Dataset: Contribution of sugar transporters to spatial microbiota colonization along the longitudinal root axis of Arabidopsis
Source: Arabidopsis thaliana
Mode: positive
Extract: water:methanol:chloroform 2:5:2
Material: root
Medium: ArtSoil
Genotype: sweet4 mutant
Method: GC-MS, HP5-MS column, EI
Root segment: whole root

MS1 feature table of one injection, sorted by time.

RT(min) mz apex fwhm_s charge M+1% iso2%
8.45 70.1 5.2e3 3 - - -
8.45 234.1 2.7e3 2 1 23 12
8.45 97.0 2.6e3 3 - - -
8.45 71.1 1.8e4 2 - - -
8.45 84.1 6.6e3 2 - - -
8.45 99.1 6.2e3 2 - - -
8.45 118.0 3.3e3 4 - - -
8.45 155.1 3.3e3 2 - - -
8.45 141.1 5.3e3 2 - - -
8.46 129.0 6.3e3 2 - - -
8.46 145.0 4.6e3 2 - - -
8.46 67.0 2.5e3 4 - - -
8.48 228.0 1.4e4 1 1 17 8
8.49 98.1 3.3e3 2 - - -
8.49 125.0 2.7e3 3 - - -
8.50 171.1 4.8e3 2 1 18 -
8.50 211.0 3.3e3 1 1 23 -
8.52 186.1 4.6e3 2 1 17 -
8.57 172.1 7.9e3 1 - - -
8.57 132.0 4.4e3 2 - - -
8.57 116.0 3.4e3 2 - - -
8.57 262.1 2.0e4 1 1 27 15
8.57 130.0 1.8e4 2 - - -
8.57 131.0 1.5e4 2 - - -
8.57 114.0 9.2e3 1 - - -
8.57 117.0 7.5e3 2 - - -
8.57 188.0 5.5e3 1 - - -
8.57 158.1 3.3e3 1 - - -
8.57 119.0 3.0e3 2 - - -
8.57 144.0 2.8e3 1 - - -
8.57 115.0 3.7e3 2 - - -
8.57 89.0 2.2e3 2 - - -
8.58 259.0 4.2e3 1 1 27 -
8.58 189.0 3.3e3 2 - - -
8.58 128.0 3.0e3 2 - - -
8.58 180.0 2.8e3 2 - - -
8.64 83.1 3.8e3 3 - - -
8.64 70.1 9.9e3 3 - - -
8.64 84.1 8.4e3 2 - - -
8.64 99.1 8.3e3 2 - - -
8.64 173.1 6.2e3 1 - - -
8.64 155.1 5.7e3 2 - - -
8.64 128.1 5.2e3 1 - - -
8.64 156.1 5.0e3 2 - - -
8.64 112.0 3.1e3 3 - - -
8.64 82.1 2.3e3 2 - - -
8.65 113.1 9.5e3 3 - - -
8.65 126.0 8.2e3 3 - - -
8.65 98.1 2.6e3 3 - - -
8.65 97.0 2.9e3 3 - - -
8.65 204.1 1.4e4 1 - - -
8.65 203.1 1.1e4 2 - - -
8.65 129.0 1.1e4 2 - - -
8.65 373.1 8.3e3 2 1 34 19
8.65 219.1 7.9e3 2 - - -
8.65 217.1 5.9e3 2 - - -
8.65 220.1 4.5e3 1 - - -
8.65 88.0 3.7e3 2 - - -
8.65 293.1 3.2e3 1 - - -
8.66 116.0 1.3e4 2 - - -
8.66 101.0 7.0e3 2 - - -
8.66 159.0 4.4e3 2 - - -
8.66 96.0 2.8e3 2 - - -
8.66 295.1 2.6e3 2 - - -
8.66 162.0 2.5e3 2 - - -
8.66 197.0 1.9e4 2 1 16 12
8.66 87.0 1.8e4 2 - - -
8.66 61.0 1.6e4 2 1 9 15
8.66 178.0 1.6e4 2 - - -
8.66 107.0 1.5e4 2 1 14 23
8.66 239.0 1.5e4 2 1 21 26
8.66 89.0 1.2e4 2 - - -
8.66 120.0 1.2e4 2 - - -
8.66 104.0 1.2e4 2 - - -
8.66 175.0 1.1e4 2 - - -
8.66 176.0 8.7e3 2 - - -
8.66 90.9 7.7e3 2 - - -
8.66 287.0 7.7e3 2 1 16 7
8.66 387.2 7.4e3 1 1 40 22
8.66 102.0 7.0e3 2 - - -
8.66 164.0 5.5e3 2 - - -
8.66 89.8 5.3e3 2 - - -
8.66 106.0 5.3e3 2 - - -
8.66 237.0 4.8e3 2 - - -
8.66 143.0 3.8e3 2 - - -
8.66 311.1 2.5e3 2 - - -
8.66 281.0 2.2e3 2 - - -
8.66 145.0 1.4e4 2 - - -
8.66 161.0 9.1e3 2 - - -
8.66 60.1 5.3e3 1 - - -
8.66 252.0 3.4e3 2 - - -
8.66 93.0 2.6e3 3 - - -
8.70 254.1 3.0e3 2 - - -
8.71 224.0 3.3e3 2 - - -
8.71 238.0 2.3e3 2 - - -
8.71 286.0 2.5e3 1 - - -
8.72 146.1 8.7e3 2 - - -
8.72 144.0 3.1e3 2 - - -
8.72 98.0 2.3e3 2 - - -
8.73 85.1 9.2e3 2 - - -
8.73 113.1 3.2e3 2 - - -
8.73 129.1 1.6e4 1 - - -
8.73 101.1 1.4e4 2 - - -
8.73 116.0 8.2e3 2 - - -
8.73 142.1 2.3e3 2 - - -
8.74 99.0 3.7e3 4 - - -
8.74 115.0 3.7e3 2 - - -
8.74 61.0 2.4e3 3 - - -
8.75 163.0 3.8e3 2 1 16 -
8.75 164.9 2.4e3 2 1 19 -
8.76 181.0 1.4e4 2 1 11 -
8.76 171.0 1.3e4 1 - - -
8.76 155.0 1.1e4 2 - - -
8.76 136.9 3.8e3 2 1 13 24
8.76 143.0 2.5e3 2 - - -
8.78 211.1 6.1e3 1 1 17 -
8.78 68.1 2.3e3 2 - - -
8.80 183.0 1.6e4 1 - - -
8.80 341.0 2.7e3 2 1 31 29
8.82 231.1 1.5e4 1 1 22 9
8.83 136.0 1.2e4 1 1 14 7
8.83 106.0 7.5e3 2 - - -
8.86 173.0 3.0e3 2 1 21 -
8.86 129.0 3.5e3 2 - - -
8.87 117.0 1.5e4 2 1 15 10
8.87 219.1 9.6e3 1 - - -
8.87 146.1 6.0e3 2 - - -
8.87 132.0 3.9e3 2 - - -
8.87 220.1 2.8e3 1 - - -
8.87 158.1 2.0e4 1 1 21 6
8.87 218.1 4.5e3 1 - - -
8.88 100.0 3.5e3 2 - - -
8.90 102.1 4.0e3 2 - - -
8.92 142.1 1.4e4 2 1 16 7
8.93 341.0 2.5e3 1 1 34 27
8.93 156.1 3.3e3 2 - - -
8.94 85.1 7.2e3 2 - - -
9.00 117.0 7.1e3 4 - - -
9.01 112.0 3.4e3 2 - - -
9.01 256.0 2.4e3 1 1 22 -
9.01 217.0 3.1e3 4 - - -
9.02 86.0 9.3e3 2 - - -
9.02 100.0 5.7e3 2 - - -
9.02 250.1 2.6e3 2 - - -
9.03 248.1 2.0e4 2 - - -
9.03 276.1 6.2e3 1 1 28 17
9.03 249.1 6.5e3 2 - - -
9.03 116.0 7.2e3 2 - - -
9.03 61.0 3.0e3 2 - - -
9.04 172.0 1.6e4 2 - - -
9.04 129.0 1.2e4 2 - - -
9.04 133.0 1.1e4 2 - - -
9.04 173.1 1.0e4 1 - - -
9.04 72.0 5.9e3 2 - - -
9.04 218.1 5.4e3 1 1 24 15
9.04 115.0 2.6e3 2 - - -
9.04 145.0 2.5e3 2 - - -
9.04 262.0 2.7e3 1 1 24 -
9.04 143.0 2.2e3 3 - - -
9.04 183.0 5.3e3 2 - - -
9.04 156.1 2.9e3 2 - - -
9.09 325.0 1.3e4 1 - - -
9.09 207.0 4.6e3 2 1 24 -
9.10 326.0 4.9e3 1 - - -
9.10 327.0 4.0e3 1 - - -
9.10 209.0 2.1e3 2 - - -
9.11 116.0 8.6e3 1 - - -
9.11 144.0 2.9e3 2 - - -
9.11 101.0 2.8e3 2 - - -
9.11 240.0 2.8e3 1 1 20 19
9.14 71.1 1.8e4 2 - - -
9.14 131.0 1.3e4 2 1 15 -
9.14 85.1 1.3e4 2 - - -
9.14 70.1 4.3e3 2 - - -
9.14 84.1 4.1e3 2 - - -
9.14 83.1 2.9e3 2 - - -
9.14 254.1 5.9e3 2 - - -
9.14 113.1 5.5e3 2 1 16 -
9.14 99.1 4.5e3 2 - - -
9.14 203.0 2.7e3 1 - - -
9.14 155.1 2.6e3 2 - - -
9.15 239.0 2.3e3 2 - - -
9.16 180.0 4.2e3 1 1 20 16
9.22 183.0 3.6e3 2 - - -
9.26 129.0 2.3e3 2 - - -
9.27 116.0 6.8e3 2 - - -
9.27 202.0 2.7e3 1 1 23 -
9.27 227.1 1.1e4 1 1 12 6
9.27 100.0 4.8e3 2 - - -
9.27 179.0 4.3e3 2 1 16 9
9.27 144.0 3.3e3 2 - - -
9.27 186.0 2.2e3 2 - - -
9.28 205.1 9.4e3 1 1 21 -
9.28 133.0 8.6e3 2 - - -
9.28 190.0 6.3e3 1 - - -
9.28 102.0 6.0e3 2 - - -
9.28 307.1 5.1e3 1 1 26 13
9.28 191.0 3.2e3 2 - - -
9.28 175.0 2.6e3 2 - - -
9.29 103.0 1.1e4 2 1 13 -
9.29 117.0 8.2e3 2 - - -
9.29 217.0 2.9e3 2 - - -
9.29 101.0 4.6e3 2 - - -
9.29 183.0 2.4e3 1 - - -
9.29 119.0 2.3e3 2 - - -
9.30 341.0 2.5e3 1 - - -
9.31 222.0 2.9e3 1 1 15 -
9.33 134.0 1.7e4 2 1 14 6
9.33 174.1 6.6e3 1 - - -
9.33 285.1 1.1e4 1 1 23 10
9.33 86.0 4.4e3 2 - - -
9.33 227.1 2.6e3 1 1 25 -
9.36 241.1 2.0e4 1 1 23 10
9.36 255.1 1.1e4 1 - - -
9.36 256.1 9.6e3 1 1 30 16
9.36 99.0 8.6e3 2 - - -
9.36 113.0 4.8e3 2 - - -
9.37 115.0 3.0e3 2 - - -
9.38 143.0 5.9e3 1 - - -
9.41 129.0 3.5e3 2 - - -
9.42 170.0 2.5e3 2 - - -
9.42 103.0 6.6e3 2 - - -
9.42 191.0 2.2e3 1 1 22 -
9.45 221.1 9.2e3 2 1 22 15
9.45 355.0 4.9e3 1 - - -
9.46 281.0 6.1e3 1 1 30 21
9.46 267.0 4.4e3 2 - - -
9.46 443.1 3.6e3 1 - - -
9.46 356.0 2.2e3 2 - - -
9.46 217.1 4.0e3 2 - - -
9.51 132.0 1.1e4 2 - - -
9.51 171.1 2.8e3 2 - - -
9.51 81.1 7.7e3 2 - - -
9.51 68.1 2.6e3 2 - - -
9.51 187.1 2.5e3 2 1 18 -
9.51 141.0 2.3e3 1 - - -
9.51 110.1 1.7e4 1 - - -
9.51 95.1 1.5e4 2 - - -
9.51 70.1 1.5e4 1 - - -
9.51 96.1 1.4e4 1 - - -
9.51 82.1 1.2e4 1 - - -
9.51 67.0 7.7e3 2 - - -
9.51 157.1 7.7e3 2 1 14 26
9.51 86.1 4.8e3 2 - - -
9.51 153.1 2.5e3 2 - - -
9.51 143.0 2.3e3 2 - - -
9.51 100.0 2.3e3 3 - - -
9.54 240.0 3.0e3 1 - - -
9.55 241.1 2.0e4 1 1 19 9
9.55 256.1 5.4e3 2 1 25 9
9.55 255.0 2.2e3 2 - - -
9.60 91.0 3.9e3 2 - - -
9.60 193.0 1.2e4 1 1 18 8
9.60 119.0 9.1e3 2 1 13 -
9.60 117.0 1.7e4 1 - - -
9.60 114.1 1.5e4 1 - - -
9.60 131.0 1.4e4 2 - - -
9.60 132.0 1.3e4 2 - - -
9.60 101.0 1.3e4 1 - - -
9.60 190.1 1.2e4 1 - - -
9.60 130.0 1.1e4 2 - - -
9.60 174.0 7.4e3 1 - - -
9.60 102.0 5.5e3 2 - - -
9.60 163.0 5.5e3 2 - - -
9.60 172.1 5.3e3 1 - - -
9.60 144.0 4.1e3 2 - - -
9.60 208.0 3.8e3 2 - - -
9.60 118.0 3.7e3 2 - - -
9.60 86.0 3.7e3 2 - - -
9.60 89.0 3.4e3 2 - - -
9.60 158.0 3.2e3 1 - - -
9.60 88.0 2.9e3 2 - - -
9.60 129.0 2.8e3 1 - - -
9.60 87.0 2.2e3 2 - - -
9.61 103.0 1.2e4 2 1 14 20
9.61 115.0 1.0e4 1 - - -
9.61 72.1 8.3e3 2 - - -
9.61 217.1 8.2e3 2 - - -
9.61 191.1 6.7e3 1 - - -
9.61 146.1 5.7e3 2 - - -
9.61 70.0 4.4e3 2 - - -
9.61 85.0 4.3e3 3 - - -
9.61 135.0 3.6e3 2 - - -
9.61 173.1 3.3e3 2 - - -
9.61 175.0 2.9e3 2 - - -
9.61 202.1 2.4e3 1 - - -
9.61 159.0 2.3e3 1 - - -
9.61 113.0 2.2e3 2 - - -
9.61 142.0 2.2e3 1 - - -
9.61 185.0 2.1e3 2 - - -
9.65 230.1 2.9e3 1 - - -
9.65 221.0 4.2e3 2 - - -
9.72 141.1 1.8e4 1 1 16 -
9.76 116.0 3.0e3 2 - - -
9.76 247.1 4.1e3 1 1 20 13
9.76 101.0 2.8e3 2 - - -
9.81 240.0 7.0e3 2 1 27 11
9.81 281.0 2.2e3 2 - - -
9.82 221.0 4.8e3 2 1 23 17
9.82 116.0 3.7e3 2 - - -
9.82 117.1 2.1e4 2 1 15 8
9.82 306.1 1.0e4 1 1 30 17
9.82 234.1 6.2e3 1 1 26 11
9.82 233.1 5.3e3 2 - - -
9.82 143.1 5.3e3 2 - - -
9.82 245.0 2.4e3 1 - - -
9.83 145.1 1.1e4 1 - - -
9.83 111.1 4.0e3 2 - - -
9.83 146.1 3.0e3 1 - - -
9.90 129.0 2.0e4 2 - - -
9.90 293.1 1.6e4 1 1 34 8
9.90 131.0 1.6e4 2 - - -
9.90 203.1 1.5e4 2 - - -
9.90 130.1 1.4e4 2 - - -
9.90 202.1 1.3e4 2 - - -
9.90 320.1 1.3e4 1 1 29 17
9.90 132.0 9.2e3 2 - - -
9.90 114.0 7.1e3 2 - - -
9.90 204.0 6.7e3 2 - - -
9.90 191.0 5.3e3 2 1 21 -
9.90 115.0 4.1e3 2 - - -
9.90 159.0 3.2e3 2 - - -
9.90 205.0 2.5e3 1 - - -
9.90 116.1 2.5e3 2 - - -
9.90 160.0 2.2e3 2 - - -
9.90 135.0 2.2e3 2 - - -
9.90 276.1 2.2e3 1 - - -
9.90 133.0 1.3e4 2 - - -
9.90 230.0 5.3e3 2 - - -
9.90 217.1 3.3e3 2 - - -
9.90 186.1 3.2e3 2 - - -
9.90 174.0 3.0e3 2 - - -
9.90 168.1 2.9e3 2 - - -
9.90 231.0 2.2e3 2 - - -
9.91 126.1 8.1e3 2 - - -
9.91 172.0 3.1e3 2 - - -
9.91 169.1 2.9e3 1 - - -
9.91 82.1 2.7e3 2 - - -
9.91 111.1 2.7e3 2 - - -
9.91 158.0 2.3e3 2 - - -
9.91 99.1 1.8e4 2 - - -
9.91 70.1 1.5e4 2 - - -
9.91 127.1 1.3e4 2 - - -
9.91 84.1 1.3e4 2 - - -
9.91 198.2 1.2e4 2 1 23 -
9.91 98.1 1.1e4 2 - - -
9.91 113.1 1.1e4 2 - - -
9.91 83.1 9.8e3 2 - - -
9.91 112.1 8.8e3 2 - - -
9.91 141.1 7.5e3 2 - - -
9.91 97.1 7.1e3 2 - - -
9.91 155.1 5.3e3 2 - - -
9.91 140.1 5.0e3 2 - - -
9.91 154.1 4.5e3 2 - - -
9.91 173.0 2.4e3 2 - - -
9.91 228.1 7.0e3 1 1 24 -
9.91 89.0 4.0e3 2 - - -
9.91 157.0 3.3e3 2 - - -
9.91 171.0 2.7e3 2 - - -
9.92 96.0 2.5e3 2 - - -
9.94 142.1 3.3e3 2 - - -
9.95 174.1 7.2e3 2 - - -
9.97 228.1 2.3e3 2 - - -
9.98 156.0 3.2e3 2 - - -
9.98 181.1 3.2e3 1 1 21 -
9.98 238.0 2.4e3 1 - - -
9.99 283.1 6.3e3 2 1 32 12
9.99 337.1 4.1e3 1 1 21 -
9.99 153.0 2.7e3 2 - - -
9.99 191.0 3.1e3 2 - - -
9.99 281.0 1.2e4 2 - - -
9.99 355.1 8.5e3 2 1 28 25
9.99 267.0 7.7e3 2 1 29 20
9.99 261.1 4.7e3 2 1 23 14
9.99 282.0 3.8e3 2 - - -
9.99 158.0 3.8e3 1 - - -
9.99 443.2 3.7e3 2 1 46 -
10.00 97.0 2.4e3 4 - - -
10.00 239.1 1.0e4 2 1 23 10
10.00 254.1 7.2e3 2 1 27 14
10.01 146.0 3.8e3 4 - - -
10.03 95.0 2.4e3 2 - - -
10.04 72.1 1.0e4 2 - - -
10.04 114.1 7.1e3 2 - - -
10.04 128.1 5.8e3 1 - - -
10.04 143.1 5.1e3 2 - - -
10.04 111.1 4.5e3 2 - - -
10.04 145.1 1.3e4 2 - - -
10.04 117.0 3.9e3 4 - - -
10.04 219.0 2.3e3 2 - - -
10.04 303.1 2.2e3 2 - - -
10.05 100.0 2.4e3 2 - - -
10.05 243.0 3.6e3 2 1 27 15
10.06 139.0 2.3e3 2 - - -
10.06 181.1 2.7e3 1 1 21 -
10.07 102.0 2.2e3 2 - - -
10.07 220.1 1.2e4 2 1 24 11
10.07 154.1 2.7e3 2 - - -
10.08 143.1 6.0e3 2 - - -
10.08 83.0 2.3e3 2 - - -
